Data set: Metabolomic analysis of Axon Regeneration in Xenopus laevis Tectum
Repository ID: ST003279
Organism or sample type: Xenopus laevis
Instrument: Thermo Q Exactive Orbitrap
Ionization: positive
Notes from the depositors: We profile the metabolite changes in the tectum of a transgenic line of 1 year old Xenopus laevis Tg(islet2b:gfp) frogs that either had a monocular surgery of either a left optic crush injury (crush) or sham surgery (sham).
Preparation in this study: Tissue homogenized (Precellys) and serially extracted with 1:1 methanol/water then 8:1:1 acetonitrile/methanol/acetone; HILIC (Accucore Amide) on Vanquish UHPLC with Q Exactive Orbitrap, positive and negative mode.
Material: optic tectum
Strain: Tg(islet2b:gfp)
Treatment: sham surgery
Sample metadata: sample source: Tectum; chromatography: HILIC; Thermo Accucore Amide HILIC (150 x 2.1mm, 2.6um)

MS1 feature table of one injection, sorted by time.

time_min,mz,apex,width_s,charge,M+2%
2.21,589.2699,1.3e5,8,-,-
2.21,116.1435,1.3e5,8,-,-
2.21,629.3131,1.3e5,5,-,-
2.21,206.1019,1.3e5,6,-,-
2.21,550.6269,1.3e5,5,-,-
2.21,468.3880,1.3e5,5,-,-
2.21,165.1383,1.3e5,7,-,-
2.21,830.5000,1.3e5,6,-,-
2.21,190.1069,1.3e5,8,-,-
2.21,425.2858,1.2e5,6,-,-
2.21,560.4140,1.2e5,7,-,-
2.21,356.3148,1.2e5,8,-,-
2.21,350.1659,1.2e5,10,-,-
2.21,495.0891,1.2e5,5,-,-
2.21,525.2868,1.2e5,7,-,-
2.21,585.2866,1.2e5,6,-,-
2.21,74.0959,1.2e5,3,-,-
2.21,625.3904,1.2e5,9,-,-
2.21,429.3715,1.2e5,10,-,-
2.21,340.3565,1.2e5,5,-,-
2.21,526.4298,1.1e5,8,-,-
2.21,291.2154,1.1e5,7,-,-
2.21,122.0964,1.1e5,6,-,-
2.21,193.1332,1.1e5,7,-,-
2.21,659.3508,1.1e5,7,-,-
2.21,138.0911,1.1e5,6,-,-
2.21,405.2600,1.1e5,8,-,-
2.21,210.1331,1.1e5,8,-,-
2.21,212.2004,1.1e5,7,-,-
2.21,615.3251,1.1e5,7,-,-
2.21,394.3224,1.0e5,8,-,-
2.21,276.2682,1.0e5,6,-,-
2.21,398.2402,1.0e5,8,-,-
2.21,570.4555,9.9e4,6,-,-
2.21,117.1023,9.7e4,7,-,-
2.23,250.2007,3.2e5,6,-,-
2.23,222.1694,2.9e5,6,-,-
2.23,462.2966,2.0e5,7,-,-
2.23,336.2733,2.0e5,6,-,-
2.23,460.2678,1.8e5,7,-,-
2.23,424.3620,1.1e5,8,-,-
2.23,403.1922,9.9e4,6,-,-
2.26,177.0879,8.6e5,8,1,-
2.26,465.2601,1.4e5,9,-,-
2.26,278.2319,1.2e5,13,-,-
2.26,588.2761,1.1e5,9,-,-
2.26,439.2207,1.0e5,10,-,-
2.26,382.4396,9.9e4,10,-,-
2.31,87.0920,1.3e6,4,-,-
2.31,95.0606,1.0e6,4,-,-
2.31,102.0551,3.1e5,4,-,-
2.31,115.1230,2.1e5,12,-,-
2.31,121.0162,2.0e5,4,-,-
2.31,97.0763,1.9e5,5,-,-
2.42,105.0424,1.2e6,4,-,-
2.42,146.1172,7.3e5,5,1,-
2.42,205.0788,3.4e5,6,-,-
2.42,217.1040,2.9e5,5,-,-
2.42,273.1663,2.5e5,5,-,-
2.42,69.0453,2.4e5,4,-,-
2.42,116.1069,1.3e5,5,-,-
2.42,215.1248,1.3e5,5,-,-
2.42,203.1749,1.1e5,5,-,-
2.44,388.2527,1.3e6,4,1,-
2.44,344.2267,1.2e6,4,1,-
2.44,432.2789,1.1e6,4,1,-
2.44,300.2007,1.1e6,4,1,-
2.44,353.1441,9.4e5,4,1,-
2.44,113.1073,9.3e5,5,-,-
2.44,476.3050,9.2e5,4,1,-
2.44,139.1226,9.1e5,4,1,-
2.44,576.4087,8.8e5,4,1,-
2.44,300.3251,7.3e5,6,-,-
2.44,233.2005,7.2e5,4,-,-
2.44,620.4348,7.1e5,4,1,-
2.44,532.3827,6.9e5,4,1,-
2.44,346.3092,6.7e5,4,1,-
2.44,610.3697,6.6e5,4,1,-
2.44,520.3312,6.5e5,4,1,-
2.44,263.0880,6.1e5,4,1,-
2.44,324.1501,6.1e5,6,1,-
2.44,318.2911,5.9e5,4,1,29
2.44,125.1072,5.8e5,4,-,-
2.44,111.0917,5.8e5,4,-,-
2.44,566.3436,5.8e5,4,1,40
2.44,352.1813,5.4e5,6,1,-
2.44,564.3571,5.0e5,4,1,-
2.44,664.4609,5.0e5,4,1,-
2.44,654.3956,4.8e5,4,1,42
2.44,256.1746,4.7e5,4,-,-
2.44,79.9901,4.5e5,5,-,-
2.44,328.2318,4.3e5,4,1,-
2.44,698.4219,4.3e5,4,1,31
2.44,708.4871,4.1e5,4,1,-
2.44,326.3770,4.1e5,4,1,-
2.44,416.2840,3.8e5,4,-,-
2.44,305.1560,3.8e5,4,-,-
2.44,372.2579,3.8e5,4,-,-
2.44,488.3566,3.7e5,4,1,-
2.44,141.1382,3.7e5,4,-,-
2.44,368.4239,3.6e5,4,1,-
2.44,182.1899,3.6e5,4,-,-
2.44,393.2081,3.6e5,4,1,-
2.44,102.1279,3.5e5,4,-,-
2.44,608.3833,3.3e5,4,1,-
2.44,228.2679,3.3e5,4,-,-
2.44,354.4082,3.3e5,5,1,-
2.44,349.1820,2.9e5,4,-,-
2.44,437.2343,2.8e5,4,-,-
2.44,196.2054,2.7e5,4,-,-
2.44,460.3100,2.7e5,4,-,-
2.44,696.4354,2.7e5,4,1,-
2.44,240.1798,2.6e5,6,1,-
2.44,742.4479,2.6e5,4,1,-
2.44,362.2464,2.6e5,4,-,-
2.44,118.1226,2.4e5,6,1,-
2.44,261.1300,2.3e5,4,-,-
2.44,504.3361,2.3e5,4,-,-
2.44,374.3405,2.2e5,4,-,-
2.44,242.2834,2.1e5,4,-,-
2.44,752.5133,2.1e5,4,1,-
2.44,130.1588,2.1e5,5,-,-
2.44,277.1131,2.1e5,4,-,-
2.44,516.3878,2.0e5,4,-,-
2.44,208.1174,2.0e5,4,-,-
2.44,444.3304,2.0e5,4,1,-
2.44,560.4140,1.9e5,5,-,-
2.44,314.3042,1.9e5,6,-,-
2.44,348.3249,1.8e5,4,-,-
2.44,313.3202,1.8e5,4,-,-
2.44,462.3482,1.8e5,5,1,30
2.44,472.3617,1.8e5,4,1,-
2.44,388.3924,1.8e5,4,-,-
2.44,550.3488,1.7e5,4,-,-
2.44,481.2605,1.7e5,4,-,-
2.44,308.2421,1.7e5,4,1,-
2.44,740.4615,1.7e5,4,-,-
2.44,525.2862,1.7e5,4,-,-
2.44,271.2735,1.6e5,5,1,-
2.44,318.2781,1.6e5,4,1,-
2.44,537.3382,1.6e5,4,-,-
2.44,506.3228,1.6e5,4,-,-
2.44,195.1222,1.6e5,7,-,-
2.44,285.2891,1.5e5,5,-,-
2.44,796.5384,1.5e5,4,-,-
2.44,299.3048,1.5e5,5,-,-
2.44,326.2162,1.5e5,6,-,-
2.44,786.4736,1.5e5,4,1,-
2.44,581.3640,1.5e5,4,-,-
2.44,478.2914,1.4e5,4,-,-
2.44,87.1001,1.4e5,4,-,-
2.44,180.0585,1.4e5,6,-,-
2.44,312.3614,1.3e5,4,-,-
2.44,114.1277,1.3e5,4,-,-
2.44,366.2909,1.3e5,4,-,-
2.44,299.3492,1.3e5,5,-,-
2.44,282.1901,1.3e5,5,-,-
2.44,604.4394,1.3e5,4,-,-
2.44,268.2109,1.3e5,6,-,-
2.44,336.2361,1.2e5,5,-,-
2.44,365.1560,1.2e5,5,-,-
2.44,371.0911,1.2e5,4,-,-
2.44,270.2783,1.2e5,4,-,-
2.44,239.1481,1.2e5,4,-,-
2.44,258.2783,1.2e5,4,-,-
2.44,409.1822,1.2e5,4,-,-
2.44,158.1535,1.1e5,4,-,-
2.44,97.0762,1.1e5,4,-,-
2.44,222.1693,1.1e5,5,-,-
2.44,153.1382,1.1e5,5,-,-
2.44,625.3900,1.1e5,4,-,-
2.44,338.2597,1.1e5,4,-,-
2.44,321.1299,1.1e5,5,-,-
2.44,526.4295,1.1e5,6,-,-
2.44,326.2524,1.1e5,4,-,-
2.44,251.1845,1.1e5,6,-,-
2.44,166.1069,1.0e5,6,-,-
2.44,512.4140,1.0e5,6,-,-
2.44,653.4125,9.8e4,6,-,-
2.44,114.0662,9.7e4,5,-,-
2.45,133.0758,1.5e5,5,-,-
2.45,296.2422,1.5e5,5,-,-
2.54,105.0424,1.0e6,12,-,-
2.56,146.1171,8.2e5,4,-,-
2.56,88.1124,3.2e5,9,-,-
2.56,82.0529,1.9e5,4,-,-
2.58,84.0578,1.6e5,3,-,-
2.61,324.1501,1.2e6,5,1,-
2.61,354.4081,9.8e5,6,1,-
2.61,300.2007,8.1e5,6,-,-
2.61,69.0453,7.8e5,4,-,-
2.61,178.0718,7.3e5,4,-,-
2.61,256.1746,6.5e5,6,1,-
2.61,272.0993,6.4e5,5,1,-
2.61,462.3481,4.9e5,5,-,-
2.61,240.1798,4.2e5,5,-,-
2.61,102.1279,3.4e5,4,-,-
2.61,284.2056,2.8e5,5,-,-
2.61,284.3217,2.6e5,5,-,-
2.61,374.3404,2.5e5,17,-,-
